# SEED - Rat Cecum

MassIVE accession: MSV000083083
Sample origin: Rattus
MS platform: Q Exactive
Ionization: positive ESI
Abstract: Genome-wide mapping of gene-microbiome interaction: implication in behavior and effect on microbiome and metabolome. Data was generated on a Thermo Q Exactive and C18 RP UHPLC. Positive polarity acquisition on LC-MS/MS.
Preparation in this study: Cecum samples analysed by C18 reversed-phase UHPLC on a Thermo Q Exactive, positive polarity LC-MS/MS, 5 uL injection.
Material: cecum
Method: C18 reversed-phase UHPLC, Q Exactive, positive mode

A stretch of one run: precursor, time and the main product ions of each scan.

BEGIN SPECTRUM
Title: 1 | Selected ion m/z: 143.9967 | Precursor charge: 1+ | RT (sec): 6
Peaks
84.960 : 100
97.008 : 7
102.948 : 7
102.970 : 18
120.024 : 25
120.981 : 7
121.966 : 2
122.019 : 30
END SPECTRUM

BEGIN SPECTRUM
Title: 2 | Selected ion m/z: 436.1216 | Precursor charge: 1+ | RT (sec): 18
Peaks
84.081 : 5
154.200 : 3
216.276 : 4
338.658 : 4
382.300 : 4
417.003 : 5
436.123 : 100
END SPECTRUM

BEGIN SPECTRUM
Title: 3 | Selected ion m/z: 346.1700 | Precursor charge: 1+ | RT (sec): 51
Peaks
80.923 : 6
101.060 : 6
123.842 : 7
259.775 : 8
285.136 : 14
346.166 : 100
END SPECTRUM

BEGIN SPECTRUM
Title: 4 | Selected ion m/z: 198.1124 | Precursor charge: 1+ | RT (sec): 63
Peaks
55.055 : 7
72.081 : 6
74.097 : 28
86.096 : 14
94.870 : 7
94.979 : 6
98.060 : 12
100.075 : 7
112.076 : 8
114.055 : 7
152.107 : 13
157.061 : 12
180.102 : 7
198.110 : 100
END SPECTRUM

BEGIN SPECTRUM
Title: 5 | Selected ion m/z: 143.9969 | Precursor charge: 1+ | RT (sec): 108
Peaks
84.960 : 100
97.008 : 9
102.970 : 20
103.054 : 2
117.070 : 2
120.024 : 24
121.966 : 3
122.019 : 28
END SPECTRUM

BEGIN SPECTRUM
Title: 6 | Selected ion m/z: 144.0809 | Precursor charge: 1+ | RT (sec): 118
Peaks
84.960 : 100
86.097 : 2
97.007 : 6
102.970 : 15
118.065 : 2
120.024 : 8
120.981 : 2
121.966 : 6
122.019 : 60
144.081 : 46
END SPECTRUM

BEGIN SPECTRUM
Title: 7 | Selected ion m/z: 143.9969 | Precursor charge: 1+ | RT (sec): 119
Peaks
56.965 : 3
84.960 : 100
86.096 : 3
97.008 : 4
102.970 : 16
120.024 : 36
120.981 : 8
122.019 : 33
END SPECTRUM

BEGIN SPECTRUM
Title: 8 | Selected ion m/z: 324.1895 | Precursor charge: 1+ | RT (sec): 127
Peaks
53.054 : 6
61.002 : 5
103.054 : 6
210.095 : 6
211.105 : 6
306.206 : 11
310.738 : 8
324.186 : 100
END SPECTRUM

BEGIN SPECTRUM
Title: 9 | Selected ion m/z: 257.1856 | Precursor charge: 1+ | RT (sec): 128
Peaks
54.973 : 4
58.946 : 4
85.024 : 5
86.097 : 5
134.172 : 6
140.068 : 35
207.838 : 6
220.170 : 5
238.181 : 8
247.823 : 6
257.186 : 100
END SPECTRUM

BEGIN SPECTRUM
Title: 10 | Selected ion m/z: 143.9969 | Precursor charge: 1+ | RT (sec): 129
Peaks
72.081 : 11
84.960 : 100
97.008 : 11
102.013 : 2
102.970 : 20
120.024 : 33
120.981 : 3
121.966 : 3
122.019 : 37
END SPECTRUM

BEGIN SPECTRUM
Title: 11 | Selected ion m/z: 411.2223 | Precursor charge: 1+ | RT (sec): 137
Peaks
70.065 : 14
75.095 : 5
84.081 : 13
86.097 : 9
129.102 : 8
284.746 : 7
377.670 : 7
381.212 : 13
411.223 : 100
END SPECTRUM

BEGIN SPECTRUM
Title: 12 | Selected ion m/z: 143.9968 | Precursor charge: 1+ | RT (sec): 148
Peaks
78.997 : 3
84.960 : 100
86.097 : 8
97.008 : 13
98.060 : 3
102.970 : 15
103.055 : 2
120.024 : 36
121.967 : 8
122.019 : 47
128.061 : 2
END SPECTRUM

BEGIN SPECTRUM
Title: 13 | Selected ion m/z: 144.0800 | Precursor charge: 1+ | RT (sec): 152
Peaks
62.930 : 2
72.081 : 3
84.960 : 100
86.096 : 4
97.008 : 9
99.044 : 2
102.970 : 17
117.070 : 4
120.023 : 12
120.981 : 3
121.966 : 11
122.019 : 84
144.081 : 87
END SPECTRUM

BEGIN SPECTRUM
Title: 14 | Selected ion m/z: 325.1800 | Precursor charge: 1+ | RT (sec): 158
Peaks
55.055 : 5
64.938 : 4
70.065 : 6
70.997 : 4
84.081 : 5
86.096 : 6
101.060 : 7
108.850 : 4
136.076 : 6
181.098 : 11
183.150 : 4
207.114 : 7
225.126 : 5
237.102 : 5
245.293 : 5
325.177 : 100
END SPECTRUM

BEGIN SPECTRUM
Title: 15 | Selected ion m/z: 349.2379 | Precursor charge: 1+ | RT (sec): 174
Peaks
70.066 : 7
81.070 : 14
84.081 : 9
86.097 : 25
93.070 : 9
95.085 : 7
120.080 : 10
133.101 : 10
135.015 : 7
157.101 : 12
159.116 : 9
185.132 : 9
257.082 : 7
295.204 : 10
313.217 : 8
317.383 : 7
329.705 : 7
349.240 : 100
END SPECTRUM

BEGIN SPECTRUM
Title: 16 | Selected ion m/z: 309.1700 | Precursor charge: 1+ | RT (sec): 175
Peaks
84.081 : 4
86.096 : 6
219.906 : 4
241.185 : 3
309.168 : 100
END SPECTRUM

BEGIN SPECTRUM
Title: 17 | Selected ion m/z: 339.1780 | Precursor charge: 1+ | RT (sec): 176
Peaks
54.080 : 4
70.065 : 7
72.034 : 5
93.111 : 4
98.129 : 4
144.865 : 5
208.096 : 9
339.176 : 100
END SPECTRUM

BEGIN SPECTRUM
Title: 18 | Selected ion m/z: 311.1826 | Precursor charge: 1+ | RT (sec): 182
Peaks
56.911 : 5
72.946 : 7
80.963 : 6
119.904 : 6
120.080 : 7
178.049 : 6
293.171 : 12
311.184 : 100
END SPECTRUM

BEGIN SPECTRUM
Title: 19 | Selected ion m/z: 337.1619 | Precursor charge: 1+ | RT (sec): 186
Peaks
71.998 : 8
84.081 : 23
93.010 : 7
99.947 : 8
137.046 : 9
203.909 : 8
337.162 : 100
END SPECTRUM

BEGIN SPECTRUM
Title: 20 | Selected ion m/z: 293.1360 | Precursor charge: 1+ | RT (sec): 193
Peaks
93.053 : 6
119.835 : 7
168.102 : 13
230.154 : 11
247.074 : 24
293.136 : 100
END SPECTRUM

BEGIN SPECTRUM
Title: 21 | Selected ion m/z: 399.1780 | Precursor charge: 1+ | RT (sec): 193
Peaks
69.952 : 7
86.097 : 11
146.945 : 7
199.206 : 9
300.100 : 8
399.178 : 100
END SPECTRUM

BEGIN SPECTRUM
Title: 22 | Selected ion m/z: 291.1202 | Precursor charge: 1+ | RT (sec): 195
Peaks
105.070 : 6
126.091 : 8
139.068 : 5
273.109 : 6
291.118 : 100
END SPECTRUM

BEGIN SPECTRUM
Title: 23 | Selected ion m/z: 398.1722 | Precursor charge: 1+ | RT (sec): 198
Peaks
71.379 : 5
77.037 : 5
122.337 : 6
125.485 : 6
144.657 : 6
151.681 : 6
224.514 : 6
224.541 : 6
398.171 : 100
END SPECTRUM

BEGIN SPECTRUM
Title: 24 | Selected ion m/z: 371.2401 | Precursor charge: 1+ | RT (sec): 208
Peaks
54.074 : 3
83.974 : 3
90.912 : 3
95.991 : 3
211.168 : 3
233.005 : 3
246.215 : 3
271.961 : 3
314.310 : 3
371.241 : 100
END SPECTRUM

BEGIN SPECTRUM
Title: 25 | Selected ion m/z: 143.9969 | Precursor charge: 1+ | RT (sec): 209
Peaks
56.965 : 2
60.958 : 9
62.929 : 3
78.997 : 3
79.018 : 4
84.960 : 100
97.008 : 19
102.013 : 4
102.970 : 21
103.054 : 4
117.071 : 3
120.023 : 47
120.981 : 7
121.966 : 20
122.019 : 66
END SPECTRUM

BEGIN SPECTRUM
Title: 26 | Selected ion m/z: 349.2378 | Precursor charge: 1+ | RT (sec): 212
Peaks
53.002 : 5
66.072 : 6
67.054 : 6
84.081 : 6
93.070 : 9
95.085 : 7
105.069 : 6
107.085 : 11
119.085 : 7
133.101 : 8
141.885 : 6
167.111 : 7
171.117 : 7
245.235 : 7
349.239 : 100
END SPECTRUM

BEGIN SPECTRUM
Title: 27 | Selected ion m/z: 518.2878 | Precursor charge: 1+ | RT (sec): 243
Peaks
52.900 : 6
59.918 : 6
239.103 : 7
305.270 : 7
350.851 : 7
438.510 : 8
454.292 : 15
518.290 : 100
END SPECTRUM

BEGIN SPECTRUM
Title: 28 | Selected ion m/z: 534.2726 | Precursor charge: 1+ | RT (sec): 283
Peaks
156.063 : 7
158.801 : 7
161.043 : 7
235.891 : 7
429.229 : 10
447.240 : 48
465.253 : 100
483.267 : 9
END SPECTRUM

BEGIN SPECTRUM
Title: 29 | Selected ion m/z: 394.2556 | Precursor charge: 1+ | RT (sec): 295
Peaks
85.927 : 8
96.044 : 9
117.068 : 7
119.086 : 9
159.117 : 9
173.132 : 13
189.162 : 8
278.823 : 7
299.923 : 7
394.257 : 100
END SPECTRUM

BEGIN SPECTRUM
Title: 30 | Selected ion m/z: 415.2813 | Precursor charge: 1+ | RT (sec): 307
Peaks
159.116 : 1
415.281 : 100
END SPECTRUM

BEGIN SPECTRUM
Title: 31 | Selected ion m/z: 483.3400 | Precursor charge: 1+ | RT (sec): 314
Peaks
102.129 : 2
149.096 : 2
151.147 : 3
164.076 : 2
176.129 : 2
342.065 : 2
413.302 : 15
431.314 : 5
483.346 : 100
END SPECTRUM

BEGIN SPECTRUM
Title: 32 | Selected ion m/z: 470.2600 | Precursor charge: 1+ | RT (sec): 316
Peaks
85.204 : 5
87.599 : 5
92.357 : 5
104.431 : 5
260.354 : 5
429.230 : 24
447.242 : 100
448.245 : 12
END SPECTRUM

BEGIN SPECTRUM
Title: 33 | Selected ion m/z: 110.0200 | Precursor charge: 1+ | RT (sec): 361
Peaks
67.055 : 10
72.937 : 2
77.999 : 13
81.070 : 3
86.006 : 3
87.004 : 100
90.948 : 2
96.009 : 11
END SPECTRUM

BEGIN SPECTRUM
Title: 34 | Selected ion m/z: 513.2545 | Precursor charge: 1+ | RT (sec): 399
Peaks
59.987 : 3
66.934 : 3
84.942 : 3
100.932 : 3
176.036 : 3
179.021 : 4
198.974 : 100
421.208 : 52
439.665 : 4
513.255 : 14
END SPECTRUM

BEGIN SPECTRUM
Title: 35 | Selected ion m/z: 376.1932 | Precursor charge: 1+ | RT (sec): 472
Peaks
331.136 : 5
333.150 : 16
335.167 : 100
336.169 : 13
END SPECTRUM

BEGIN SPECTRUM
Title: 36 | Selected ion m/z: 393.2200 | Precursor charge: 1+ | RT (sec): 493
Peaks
307.137 : 11
309.149 : 23
311.164 : 26
327.163 : 12
329.177 : 100
330.182 : 10
347.189 : 27
352.193 : 3
END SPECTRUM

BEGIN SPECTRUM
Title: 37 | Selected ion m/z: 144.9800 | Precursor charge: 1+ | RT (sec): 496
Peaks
62.929 : 19
103.955 : 13
120.965 : 3
121.966 : 100
144.982 : 4
END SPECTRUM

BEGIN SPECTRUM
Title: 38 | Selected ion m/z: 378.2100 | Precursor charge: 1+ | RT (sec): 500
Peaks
289.758 : 6
324.166 : 5
333.150 : 10
335.168 : 56
337.182 : 100
338.187 : 23
343.144 : 7
355.193 : 81
END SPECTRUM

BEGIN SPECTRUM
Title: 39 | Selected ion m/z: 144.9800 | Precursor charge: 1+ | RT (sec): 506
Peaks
62.929 : 18
103.955 : 12
120.965 : 3
121.966 : 100
144.982 : 4
END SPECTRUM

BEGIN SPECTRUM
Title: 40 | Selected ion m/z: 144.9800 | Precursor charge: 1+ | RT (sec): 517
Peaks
62.929 : 20
103.956 : 13
121.966 : 100
144.982 : 4
END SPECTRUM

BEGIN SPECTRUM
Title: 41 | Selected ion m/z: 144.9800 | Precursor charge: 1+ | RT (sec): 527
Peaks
62.929 : 20
103.956 : 14
121.966 : 100
144.982 : 4
END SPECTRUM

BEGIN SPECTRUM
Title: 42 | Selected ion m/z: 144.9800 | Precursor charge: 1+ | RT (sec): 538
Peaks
62.929 : 19
103.956 : 15
120.965 : 4
121.966 : 100
144.982 : 3
END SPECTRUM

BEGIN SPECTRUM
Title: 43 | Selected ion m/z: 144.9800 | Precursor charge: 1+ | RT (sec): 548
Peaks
62.929 : 19
103.955 : 13
120.965 : 3
121.966 : 100
144.982 : 4
END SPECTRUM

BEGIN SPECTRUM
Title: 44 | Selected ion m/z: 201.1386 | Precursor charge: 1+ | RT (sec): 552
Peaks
65.941 : 4
201.139 : 100
END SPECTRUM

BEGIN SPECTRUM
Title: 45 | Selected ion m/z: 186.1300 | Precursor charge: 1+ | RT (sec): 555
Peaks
88.022 : 22
120.965 : 9
121.966 : 6
122.965 : 39
138.036 : 4
145.980 : 8
177.860 : 4
186.128 : 100
END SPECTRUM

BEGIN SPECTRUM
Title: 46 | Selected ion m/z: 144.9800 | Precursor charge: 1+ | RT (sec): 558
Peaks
62.929 : 19
103.956 : 12
120.965 : 3
121.966 : 100
144.983 : 4
END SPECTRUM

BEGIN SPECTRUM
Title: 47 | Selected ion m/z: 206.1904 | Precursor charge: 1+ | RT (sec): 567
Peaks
72.938 : 2
113.964 : 3
114.966 : 2
115.964 : 59
116.053 : 2
116.972 : 3
133.974 : 16
134.096 : 2
165.990 : 2
184.002 : 3
204.037 : 2
206.190 : 100
END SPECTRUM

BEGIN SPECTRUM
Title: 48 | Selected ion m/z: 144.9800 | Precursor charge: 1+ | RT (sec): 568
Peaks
62.929 : 19
103.956 : 13
120.965 : 4
121.966 : 100
144.982 : 3
END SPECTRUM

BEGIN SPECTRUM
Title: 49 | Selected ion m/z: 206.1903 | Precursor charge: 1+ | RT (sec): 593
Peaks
108.148 : 2
115.964 : 65
116.972 : 4
119.887 : 2
133.974 : 18
165.991 : 4
184.002 : 10
206.190 : 100
END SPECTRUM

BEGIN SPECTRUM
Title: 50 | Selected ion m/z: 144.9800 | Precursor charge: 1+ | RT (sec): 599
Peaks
62.929 : 19
103.956 : 15
121.966 : 100
144.982 : 4
END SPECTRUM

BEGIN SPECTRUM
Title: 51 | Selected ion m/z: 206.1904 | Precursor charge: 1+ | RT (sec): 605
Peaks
115.964 : 59
116.972 : 2
133.975 : 14
134.097 : 2
147.149 : 2
184.001 : 3
206.190 : 100
END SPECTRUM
